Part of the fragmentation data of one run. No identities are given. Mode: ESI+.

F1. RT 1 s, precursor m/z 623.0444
(331.9545, 74) (351.9615, 65) (393.9715, 177) (413.9766, 119) (415.9726, 135) (455.9883, 135) (457.9820, 67) (475.9916, 194) (477.9900, 324) (540.0064, 999) (541.0092, 112) (558.0172, 311)

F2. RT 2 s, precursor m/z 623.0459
(289.9435, 64) (331.9538, 85) (393.9699, 221) (413.9779, 127) (415.9736, 123) (455.9884, 158) (475.9944, 198) (477.9912, 356) (540.0073, 999) (541.0091, 171) (558.0176, 318)

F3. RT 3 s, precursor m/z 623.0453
(289.9442, 56) (331.9543, 68) (393.9694, 176) (413.9774, 90) (415.9755, 150) (455.9887, 170) (457.9846, 56) (475.9955, 178) (477.9901, 319) (478.9831, 47) (540.0060, 999) (541.0083, 154) (558.0163, 297) (559.0239, 50)

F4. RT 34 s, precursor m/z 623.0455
(289.9413, 48) (331.9546, 80) (351.9586, 55) (393.9716, 153) (413.9771, 78) (415.9727, 115) (455.9863, 206) (457.9855, 46) (475.9938, 187) (477.9889, 364) (540.0060, 999) (541.0110, 116) (558.0192, 359) (559.0172, 45)

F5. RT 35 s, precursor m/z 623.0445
(331.9549, 118) (353.9539, 53) (393.9716, 202) (413.9792, 139) (415.9729, 103) (455.9922, 127) (457.9859, 56) (475.9933, 187) (477.9890, 395) (478.9893, 51) (540.0061, 999) (541.0095, 106) (558.0172, 282) (559.0203, 45)

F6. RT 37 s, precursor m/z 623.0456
(289.9459, 53) (331.9531, 81) (351.9622, 51) (393.9713, 161) (413.9759, 125) (415.9726, 113) (455.9863, 154) (457.9849, 49) (475.9965, 187) (477.9884, 347) (478.9884, 58) (540.0068, 999) (541.0052, 120) (558.0172, 314)

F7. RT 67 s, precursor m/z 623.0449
(331.9524, 86) (351.9628, 53) (353.9561, 74) (393.9706, 207) (411.9816, 49) (413.9769, 119) (415.9722, 144) (455.9894, 153) (457.9869, 72) (475.9947, 201) (477.9902, 273) (540.0062, 999) (541.0136, 124) (558.0150, 305)

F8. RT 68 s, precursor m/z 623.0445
(291.9438, 59) (331.9550, 78) (351.9636, 105) (393.9712, 125) (413.9796, 143) (415.9746, 108) (455.9871, 170) (457.9835, 74) (475.9932, 183) (477.9904, 353) (478.9934, 66) (540.0065, 999) (541.0065, 154) (558.0166, 330)

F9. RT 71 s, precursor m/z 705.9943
(602.0215, 97) (644.0129, 999) (645.0220, 146)

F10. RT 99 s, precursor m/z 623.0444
(331.9536, 85) (333.9485, 56) (351.9614, 80) (353.9568, 52) (393.9711, 152) (413.9776, 94) (415.9742, 122) (455.9887, 196) (457.9834, 57) (475.9933, 121) (477.9896, 388) (540.0065, 999) (541.0134, 132) (558.0178, 355)

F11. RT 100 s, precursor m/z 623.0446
(331.9580, 47) (351.9585, 65) (393.9685, 144) (395.9692, 57) (413.9778, 89) (415.9715, 102) (455.9880, 183) (457.9840, 77) (475.9945, 175) (477.9899, 331) (540.0060, 999) (541.0104, 109) (558.0151, 311) (559.0279, 44)

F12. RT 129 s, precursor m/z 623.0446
(331.9538, 81) (351.9633, 53) (393.9706, 141) (413.9800, 77) (415.9733, 123) (455.9881, 152) (457.9860, 56) (475.9948, 194) (477.9901, 345) (478.9938, 54) (540.0059, 999) (541.0052, 98) (558.0168, 333) (559.0295, 48)

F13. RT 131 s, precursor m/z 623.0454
(289.9429, 61) (309.9522, 54) (331.9558, 53) (351.9581, 73) (393.9694, 197) (395.9693, 59) (413.9814, 107) (415.9713, 121) (455.9894, 206) (475.9921, 153) (477.9908, 440) (540.0063, 999) (541.0110, 136) (558.0186, 340)

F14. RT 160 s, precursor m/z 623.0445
(331.9541, 56) (351.9617, 75) (353.9539, 56) (393.9714, 212) (413.9779, 131) (415.9721, 127) (455.9856, 171) (457.9818, 50) (475.9932, 262) (477.9896, 325) (540.0057, 999) (541.0098, 127) (558.0191, 315)

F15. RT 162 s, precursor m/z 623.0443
(269.9392, 48) (331.9537, 63) (351.9613, 46) (393.9700, 152) (413.9774, 92) (415.9732, 125) (455.9899, 156) (457.9839, 65) (475.9955, 194) (477.9895, 308) (478.9929, 53) (540.0067, 999) (541.0088, 151) (558.0188, 295)

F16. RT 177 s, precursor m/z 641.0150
(522.2123, 215) (602.0195, 999) (603.0128, 218) (622.0295, 344)

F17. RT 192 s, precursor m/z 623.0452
(331.9521, 85) (351.9623, 68) (393.9689, 202) (395.9689, 57) (413.9756, 128) (415.9719, 163) (455.9884, 145) (457.9841, 70) (475.9948, 241) (477.9895, 339) (540.0062, 999) (541.0120, 109) (558.0160, 328) (559.0252, 61)

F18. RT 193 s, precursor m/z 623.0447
(331.9527, 50) (351.9598, 80) (393.9708, 134) (413.9766, 109) (415.9751, 119) (455.9880, 142) (457.9823, 108) (475.9961, 204) (477.9897, 400) (540.0058, 999) (541.0069, 107) (558.0170, 353)

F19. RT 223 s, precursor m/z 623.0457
(125.9916, 41) (329.9594, 42) (331.9517, 72) (351.9612, 80) (393.9715, 149) (413.9774, 139) (415.9762, 130) (455.9843, 177) (457.9858, 65) (475.9935, 173) (477.9883, 265) (540.0075, 999) (541.0097, 143) (558.0167, 291)

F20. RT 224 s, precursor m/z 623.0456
(289.9431, 80) (291.9364, 50) (331.9557, 54) (351.9614, 62) (373.9684, 62) (393.9719, 205) (413.9763, 83) (415.9727, 139) (455.9885, 171) (475.9949, 191) (477.9893, 420) (540.0065, 999) (541.0075, 102) (558.0170, 338)

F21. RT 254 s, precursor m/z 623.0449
(269.9374, 62) (289.9442, 55) (331.9540, 77) (393.9723, 196) (413.9776, 94) (415.9728, 165) (455.9847, 146) (475.9950, 135) (477.9898, 373) (540.0061, 999) (541.0084, 123) (558.0159, 327) (559.0182, 49)

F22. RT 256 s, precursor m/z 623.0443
(331.9538, 82) (351.9605, 57) (393.9691, 213) (413.9751, 175) (415.9724, 100) (455.9876, 151) (457.9841, 55) (475.9951, 213) (477.9895, 469) (540.0066, 999) (541.0057, 134) (558.0155, 318)

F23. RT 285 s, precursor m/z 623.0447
(289.9463, 50) (331.9546, 97) (351.9611, 63) (393.9703, 174) (413.9768, 117) (415.9741, 141) (455.9883, 147) (457.9885, 50) (475.9948, 166) (477.9903, 314) (478.9843, 63) (540.0060, 999) (541.0078, 102) (558.0157, 316)

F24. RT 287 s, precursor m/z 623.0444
(289.9427, 50) (331.9537, 60) (351.9650, 74) (393.9700, 153) (413.9772, 110) (415.9744, 146) (455.9896, 163) (457.9830, 60) (475.9948, 249) (477.9905, 283) (540.0063, 999) (541.0100, 160) (558.0160, 352) (559.0203, 55)

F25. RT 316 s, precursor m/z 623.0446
(269.9354, 54) (331.9571, 58) (351.9631, 56) (393.9699, 195) (411.9810, 50) (413.9765, 135) (415.9730, 123) (455.9906, 159) (457.9828, 55) (475.9941, 213) (477.9914, 316) (540.0055, 999) (541.0084, 113) (558.0182, 293)

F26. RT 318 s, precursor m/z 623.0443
(289.9442, 71) (331.9578, 69) (351.9636, 58) (353.9564, 58) (393.9738, 190) (413.9756, 81) (415.9743, 125) (455.9866, 172) (457.9823, 73) (475.9949, 265) (477.9882, 340) (540.0057, 999) (541.0104, 112) (558.0178, 408)

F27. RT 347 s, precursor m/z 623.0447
(331.9542, 89) (333.9496, 54) (351.9610, 79) (393.9731, 189) (413.9797, 93) (415.9716, 130) (455.9865, 135) (475.9955, 194) (477.9894, 358) (478.9937, 66) (540.0067, 999) (541.0082, 112) (558.0190, 273) (559.0224, 61)

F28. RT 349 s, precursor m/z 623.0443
(331.9560, 76) (351.9612, 96) (353.9555, 51) (393.9744, 140) (413.9793, 101) (415.9735, 133) (455.9884, 164) (457.9836, 60) (475.9932, 187) (477.9886, 310) (478.9936, 53) (540.0072, 999) (541.0094, 144) (558.0181, 369)

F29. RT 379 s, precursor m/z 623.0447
(290.9272, 57) (331.9554, 99) (393.9719, 200) (413.9768, 103) (415.9765, 58) (455.9906, 132) (475.9939, 184) (477.9886, 368) (540.0060, 999) (541.0118, 106) (558.0166, 338) (559.0223, 55)

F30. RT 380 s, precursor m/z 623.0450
(289.9415, 64) (331.9557, 102) (351.9611, 45) (393.9714, 222) (413.9779, 78) (415.9753, 107) (455.9859, 116) (457.9785, 49) (475.9944, 169) (477.9904, 363) (478.9815, 65) (540.0059, 999) (541.0080, 66) (558.0170, 256)

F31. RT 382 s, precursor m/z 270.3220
(84.9593, 225) (102.1271, 403) (158.9280, 132) (165.0173, 109) (186.2230, 999) (187.2344, 132) (198.9324, 99)

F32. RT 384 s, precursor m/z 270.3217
(85.1024, 86) (100.1166, 54) (102.1295, 362) (132.9286, 85) (158.9296, 48) (184.2065, 158) (186.2224, 999) (187.2239, 138) (188.9241, 72) (222.8994, 63) (224.9359, 45)

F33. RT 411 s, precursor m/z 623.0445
(287.9482, 55) (290.9332, 52) (331.9523, 80) (351.9651, 59) (353.9564, 62) (393.9720, 204) (413.9784, 130) (415.9738, 131) (455.9874, 147) (475.9935, 182) (477.9902, 444) (540.0067, 999) (541.0103, 129) (558.0183, 315)

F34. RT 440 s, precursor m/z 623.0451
(291.9412, 55) (292.9243, 54) (331.9557, 104) (351.9576, 80) (393.9717, 183) (413.9781, 121) (415.9730, 128) (455.9916, 167) (457.9829, 73) (475.9946, 146) (477.9890, 477) (540.0069, 999) (541.0103, 156) (558.0198, 335)

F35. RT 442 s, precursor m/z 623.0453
(289.9452, 84) (331.9563, 121) (353.9559, 49) (393.9695, 231) (395.9654, 68) (413.9765, 110) (415.9731, 113) (455.9890, 172) (475.9973, 164) (477.9888, 318) (540.0068, 999) (541.0079, 100) (558.0165, 310)

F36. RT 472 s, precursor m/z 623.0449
(289.9429, 50) (331.9547, 95) (351.9638, 55) (353.9557, 40) (393.9715, 214) (395.9705, 39) (413.9806, 106) (415.9694, 51) (455.9878, 137) (475.9941, 195) (477.9908, 274) (540.0062, 999) (541.0123, 86) (558.0151, 227)

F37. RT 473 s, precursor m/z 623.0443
(289.9423, 60) (331.9555, 89) (353.9570, 92) (393.9707, 210) (413.9793, 118) (415.9753, 125) (455.9897, 197) (457.9816, 70) (475.9969, 216) (477.9881, 351) (478.9886, 76) (540.0065, 999) (541.0046, 91) (558.0184, 405)

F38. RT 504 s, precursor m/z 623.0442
(289.9462, 69) (331.9521, 90) (351.9638, 57) (393.9723, 221) (413.9801, 90) (415.9693, 80) (455.9885, 192) (457.9876, 64) (475.9963, 156) (477.9886, 351) (540.0063, 999) (541.0121, 100) (558.0140, 307) (559.0182, 50)

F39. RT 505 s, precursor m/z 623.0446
(331.9526, 98) (351.9616, 90) (353.9569, 57) (393.9741, 200) (413.9811, 92) (415.9713, 149) (416.9625, 65) (455.9860, 221) (475.9968, 180) (477.9901, 387) (478.9897, 71) (540.0057, 999) (541.0120, 136) (558.0162, 254)

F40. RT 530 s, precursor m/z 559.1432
(82.9460, 504) (184.8910, 999) (242.8458, 690) (341.0254, 577) (357.0662, 951) (357.1558, 479)

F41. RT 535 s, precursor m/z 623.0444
(290.9316, 52) (331.9526, 121) (353.9527, 69) (393.9736, 194) (413.9771, 117) (415.9698, 123) (455.9861, 159) (475.9925, 168) (477.9899, 337) (494.0013, 51) (540.0076, 999) (541.0077, 136) (558.0190, 245) (559.0241, 68)

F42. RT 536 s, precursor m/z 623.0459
(289.9438, 72) (331.9549, 67) (333.9532, 60) (351.9600, 69) (393.9713, 124) (413.9729, 87) (415.9721, 162) (455.9871, 135) (475.9952, 185) (477.9883, 408) (540.0056, 999) (541.0110, 146) (558.0170, 379) (559.0212, 73)

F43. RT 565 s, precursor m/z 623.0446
(289.9464, 70) (331.9558, 85) (393.9723, 160) (413.9729, 119) (415.9696, 117) (455.9876, 180) (457.9847, 76) (475.9963, 277) (477.9914, 368) (478.9862, 87) (540.0062, 999) (541.0087, 84) (558.0162, 275) (559.0182, 61)

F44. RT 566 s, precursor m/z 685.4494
(351.1705, 46) (447.7084, 60) (474.6617, 73) (685.4404, 999)

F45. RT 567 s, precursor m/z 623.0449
(269.9371, 91) (289.9435, 63) (291.9380, 63) (373.9670, 56) (393.9716, 182) (413.9742, 160) (415.9724, 81) (455.9882, 203) (475.9950, 171) (477.9876, 254) (540.0059, 999) (541.0089, 180) (558.0157, 320) (559.0107, 67)

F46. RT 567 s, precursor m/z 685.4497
(685.4390, 999) (685.6402, 37)

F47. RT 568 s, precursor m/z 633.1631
(199.0712, 618) (223.0699, 999) (287.0037, 669) (287.0303, 669) (299.0674, 772) (300.0648, 659) (301.0670, 680) (356.0645, 937) (360.0349, 638) (364.9784, 597) (374.0955, 752)

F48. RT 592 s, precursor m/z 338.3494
(67.0548, 364) (69.0702, 949) (81.0714, 457) (83.0867, 999) (93.0708, 368) (95.0863, 532) (97.0659, 413) (97.1009, 371) (100.0763, 759) (107.0859, 409) (111.0814, 326) (121.1019, 453) (125.0972, 364) (135.1173, 566)

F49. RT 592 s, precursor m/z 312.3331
(69.0726, 682) (71.9853, 425) (72.0817, 621) (81.0714, 722) (93.0687, 601) (102.0913, 999) (109.1000, 634) (186.1841, 526)

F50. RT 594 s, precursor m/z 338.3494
(69.0710, 702) (79.0551, 270) (81.0704, 438) (83.0865, 999) (93.0706, 553) (95.0866, 579) (97.0658, 583) (97.1020, 620) (100.0769, 558) (107.0866, 460) (111.0814, 392) (121.1022, 445) (135.1178, 458) (149.1334, 329)

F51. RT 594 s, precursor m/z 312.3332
(57.0724, 358) (67.0551, 320) (69.0697, 378) (88.0779, 999) (93.0700, 358) (95.0875, 454) (100.0793, 378) (102.0905, 277) (139.1133, 287) (156.1413, 273) (158.1541, 316)

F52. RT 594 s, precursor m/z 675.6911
(83.0867, 44) (97.1023, 50) (114.0919, 45) (135.1182, 57) (139.1127, 43) (149.1341, 41) (156.1381, 47) (170.1557, 44) (212.2034, 37) (303.3070, 141) (321.3166, 241) (322.3205, 89) (338.3423, 999) (339.3453, 290)

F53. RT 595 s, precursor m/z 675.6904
(97.1024, 42) (109.1029, 35) (111.1170, 41) (128.1089, 31) (135.1184, 39) (142.1230, 31) (149.1322, 35) (303.3062, 109) (304.3094, 31) (321.3163, 235) (322.3188, 53) (338.3429, 999) (339.3460, 230) (340.3523, 32)

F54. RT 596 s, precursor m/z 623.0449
(331.9576, 51) (333.9546, 74) (393.9739, 99) (395.9723, 50) (413.9810, 70) (415.9711, 149) (455.9882, 128) (457.9809, 57) (475.9910, 226) (477.9880, 359) (540.0062, 999) (541.0144, 91) (558.0168, 373)

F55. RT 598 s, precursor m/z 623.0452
(269.9417, 61) (329.9559, 53) (351.9607, 91) (353.9611, 69) (393.9708, 150) (413.9786, 113) (415.9767, 105) (416.9623, 55) (455.9871, 207) (475.9921, 225) (477.9892, 269) (540.0051, 999) (541.0084, 169) (558.0176, 248)

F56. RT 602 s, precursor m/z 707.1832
(60.9358, 56) (184.8910, 94) (191.1042, 59) (209.0856, 80) (242.8490, 89) (268.0051, 62) (279.1258, 54) (284.8125, 81) (342.0186, 62) (342.7728, 64) (367.1713, 58) (691.4628, 69) (707.1743, 999)

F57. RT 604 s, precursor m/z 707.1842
(224.0645, 306) (284.8178, 446) (287.0125, 288) (287.0753, 269) (297.0916, 240) (298.0801, 332) (299.0633, 291) (301.0588, 601) (355.0685, 723) (357.0690, 999) (430.1026, 321) (431.0836, 395) (551.3309, 295) (704.4980, 276)

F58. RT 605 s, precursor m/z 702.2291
(167.0569, 172) (223.0657, 527) (225.0446, 229) (281.0531, 279) (299.0633, 352) (341.0245, 160) (355.0717, 999) (356.0722, 367) (359.0316, 376) (371.0971, 344) (372.1014, 143) (373.0923, 172) (429.0953, 226) (445.1268, 171)

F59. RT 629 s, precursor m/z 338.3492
(69.0704, 999) (81.0703, 416) (83.0865, 994) (93.0715, 424) (95.0859, 711) (97.0657, 356) (97.1019, 763) (100.0760, 450) (107.0867, 561) (111.0830, 375) (111.1175, 381) (114.0928, 474) (121.1016, 601) (135.1165, 527)

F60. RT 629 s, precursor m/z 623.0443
(287.9415, 49) (331.9512, 77) (351.9628, 87) (353.9572, 88) (393.9701, 234) (413.9785, 109) (415.9766, 140) (455.9861, 212) (457.9812, 69) (475.9943, 177) (477.9893, 359) (540.0063, 999) (541.0095, 77) (558.0186, 357)

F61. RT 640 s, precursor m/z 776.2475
(149.0441, 145) (223.0672, 237) (281.0501, 140) (299.0647, 298) (300.0604, 182) (355.0705, 999) (356.0728, 519) (357.0690, 183) (359.0280, 283) (371.1035, 630) (372.1029, 300) (373.0975, 224) (429.0921, 453) (445.1178, 155)

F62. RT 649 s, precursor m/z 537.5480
(123.0439, 122) (281.2987, 122) (282.2794, 999) (283.2818, 114) (299.3069, 267) (318.7953, 352) (336.8032, 198) (379.7928, 87) (381.8009, 207) (408.7836, 89) (426.7996, 140) (453.7863, 175) (471.7954, 99) (489.8062, 90)

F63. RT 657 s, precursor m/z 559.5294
(80.9486, 999) (82.9454, 865) (90.9760, 752) (140.9031, 649) (163.0756, 587) (179.0644, 711) (222.1344, 597) (252.8868, 680) (267.1151, 690) (281.1019, 608)

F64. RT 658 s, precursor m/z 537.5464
(281.2947, 207) (282.2816, 999) (283.2840, 353) (299.3068, 275) (300.3120, 100) (318.7912, 221) (336.8058, 218) (363.7939, 179) (381.8040, 166) (408.7876, 124) (426.7999, 265) (453.7841, 167) (471.7959, 83) (489.8125, 103)

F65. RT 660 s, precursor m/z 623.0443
(269.9328, 55) (274.9333, 79) (331.9541, 141) (351.9584, 70) (354.9406, 58) (393.9725, 269) (395.9566, 66) (413.9764, 70) (455.9896, 290) (475.9971, 181) (477.9939, 509) (540.0073, 999) (541.0085, 111) (558.0142, 415)

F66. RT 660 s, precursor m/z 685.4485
(80.9484, 716) (216.9224, 999) (218.9222, 500) (228.9620, 470) (235.1799, 432) (237.1192, 432) (311.1536, 500) (342.7690, 432) (434.2301, 440) (683.4098, 663)

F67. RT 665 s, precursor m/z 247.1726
(66.0331, 30) (83.0624, 79) (107.0613, 129) (124.0875, 999) (125.0949, 58) (148.0862, 157) (149.0913, 39) (165.1121, 66)

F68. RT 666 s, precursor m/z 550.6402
(80.9494, 681) (90.9774, 939) (123.0430, 999) (124.0873, 878) (158.9647, 515) (216.9203, 446) (249.1110, 477) (295.1122, 591) (300.8354, 454)

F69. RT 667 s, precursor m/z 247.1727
(83.0604, 48) (107.0612, 104) (124.0880, 999) (125.0909, 30) (148.0890, 293) (165.1163, 35)

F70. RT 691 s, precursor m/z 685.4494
(80.9451, 724) (200.9600, 876) (216.9243, 999) (218.9176, 805) (238.9203, 683) (352.8044, 713) (399.1938, 734)

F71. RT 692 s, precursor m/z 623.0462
(90.9786, 76) (125.9911, 74) (158.9623, 68) (216.9238, 106) (226.9520, 75) (353.9560, 104) (393.9730, 168) (415.9768, 183) (455.9855, 112) (475.9886, 151) (477.9896, 317) (540.0070, 999) (540.9950, 144) (558.0167, 226)

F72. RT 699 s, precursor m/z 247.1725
(66.0341, 27) (83.0613, 99) (107.0608, 116) (108.0616, 38) (124.0879, 999) (125.0887, 85) (148.0869, 205) (165.1147, 55)

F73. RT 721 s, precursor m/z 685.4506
(158.9625, 896) (216.9215, 999) (218.9174, 677) (226.9534, 773) (237.1135, 535) (266.8577, 470) (279.8906, 374) (379.0018, 367)

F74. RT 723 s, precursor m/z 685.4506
(80.9495, 445) (216.9200, 999) (226.9485, 930) (683.6152, 371)

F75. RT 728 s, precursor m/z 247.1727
(66.0341, 27) (83.0607, 92) (107.0610, 128) (124.0876, 999) (125.0883, 71) (135.9671, 19) (148.0888, 260) (149.0974, 20) (165.1146, 65) (189.1143, 28)

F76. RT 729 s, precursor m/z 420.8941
(64.9774, 67) (80.9489, 523) (82.9456, 272) (90.9774, 999) (123.0422, 98) (132.9905, 87) (158.9654, 466) (184.8897, 118) (193.0847, 69) (216.9237, 168) (218.9218, 90) (226.9532, 210) (419.2443, 85) (419.2816, 99)

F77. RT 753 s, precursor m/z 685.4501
(90.9777, 388) (208.8939, 490) (216.9256, 980) (218.9226, 439) (226.9496, 999) (237.1080, 566) (263.9400, 395) (344.8707, 509) (683.5398, 414)

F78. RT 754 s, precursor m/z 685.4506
(106.9655, 231) (158.9617, 399) (176.9320, 180) (177.0890, 221) (191.0309, 183) (206.9697, 206) (216.9234, 999) (218.9222, 579) (226.9515, 215) (232.8967, 240) (284.9136, 193) (330.8401, 231) (344.8712, 243) (485.0331, 250)

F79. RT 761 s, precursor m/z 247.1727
(66.0345, 44) (83.0616, 76) (107.0607, 117) (124.0876, 999) (125.0860, 16) (139.0613, 14) (148.0870, 155) (149.0871, 25) (165.1131, 67)

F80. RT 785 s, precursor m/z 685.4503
(158.9645, 338) (200.9553, 107) (208.8907, 140) (216.9237, 763) (218.9204, 269) (226.9525, 999) (274.8767, 93) (276.8833, 85) (296.8628, 81) (344.8657, 82) (410.8576, 110) (412.8555, 155) (422.8760, 87) (634.0450, 87)

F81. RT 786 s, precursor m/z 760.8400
(101.0720, 85) (158.9635, 195) (200.9521, 140) (216.9254, 511) (218.9246, 158) (226.9538, 999) (227.9568, 113) (336.9261, 77) (352.8999, 483) (354.9061, 66) (362.9293, 123) (420.8833, 321) (422.8840, 113) (430.9133, 174)

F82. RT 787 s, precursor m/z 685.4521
(158.9644, 106) (200.9526, 181) (206.8946, 88) (216.9242, 999) (218.9167, 266) (226.9518, 747) (280.8947, 105) (284.9107, 97) (336.9278, 102) (352.9038, 182) (358.8670, 108) (425.2004, 96)

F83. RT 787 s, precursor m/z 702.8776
(158.9641, 82) (200.9528, 30) (226.9522, 999) (227.9576, 62) (294.9391, 116) (362.9274, 211) (430.9124, 175)

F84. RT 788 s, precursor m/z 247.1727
(66.0349, 26) (83.0607, 85) (107.0611, 112) (124.0877, 999) (125.0902, 55) (148.0876, 169) (149.0917, 17) (165.1141, 35)

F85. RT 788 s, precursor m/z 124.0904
(77.0380, 297) (79.0552, 387) (80.0578, 100) (91.0534, 54) (92.0489, 113) (94.0675, 71) (95.0500, 128) (105.0479, 85) (106.0660, 999) (107.0712, 650) (108.0795, 82) (120.0801, 357) (121.0875, 634) (122.0946, 448)

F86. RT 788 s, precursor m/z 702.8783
(90.9783, 58) (158.9630, 106) (226.9525, 999) (227.9545, 38) (243.9471, 29) (294.9403, 83) (362.9263, 216) (363.9300, 38) (430.9141, 109) (432.9385, 22)

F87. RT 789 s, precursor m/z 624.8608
(158.9632, 24) (216.9235, 63) (218.9193, 18) (226.9513, 107) (289.9440, 15) (413.9773, 19) (455.9789, 14) (475.9933, 23) (477.9903, 30) (540.0042, 94) (541.0093, 19) (558.0125, 32) (622.0288, 999) (623.0286, 179)

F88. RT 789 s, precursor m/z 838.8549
(90.9779, 117) (158.9655, 41) (200.9485, 43) (226.9524, 999) (227.9539, 41) (294.9420, 173) (336.9281, 70) (362.9289, 433) (404.9122, 38) (426.8414, 39) (430.9151, 659) (498.9012, 123) (566.8848, 89) (634.8829, 88)

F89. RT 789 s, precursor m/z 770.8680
(90.9774, 56) (158.9638, 158) (216.9261, 90) (226.9520, 999) (227.9586, 53) (294.9392, 49) (336.9278, 32) (362.9274, 364) (363.9203, 32) (364.9295, 38) (378.9191, 41) (430.9132, 234) (498.8969, 36) (566.8857, 33)

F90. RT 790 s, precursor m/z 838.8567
(158.9651, 82) (226.9523, 999) (294.9399, 149) (295.9406, 35) (352.8925, 55) (362.9259, 639) (364.9309, 30) (430.9136, 717) (431.9159, 48) (472.8960, 29) (498.9013, 119) (558.8537, 30) (566.8887, 108) (634.8792, 72)

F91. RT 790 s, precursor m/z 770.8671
(90.9775, 21) (158.9655, 86) (200.9491, 44) (216.9271, 32) (226.9148, 23) (226.9522, 999) (227.9543, 33) (294.9399, 125) (362.9296, 271) (363.9285, 23) (430.9122, 248) (431.9186, 28) (472.9092, 22) (498.8983, 24)

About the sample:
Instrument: maXis
Run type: blank
Dataset: IBD Severity Part 2 Human Samples
Tags: Human, IBD, Fecal, Serum
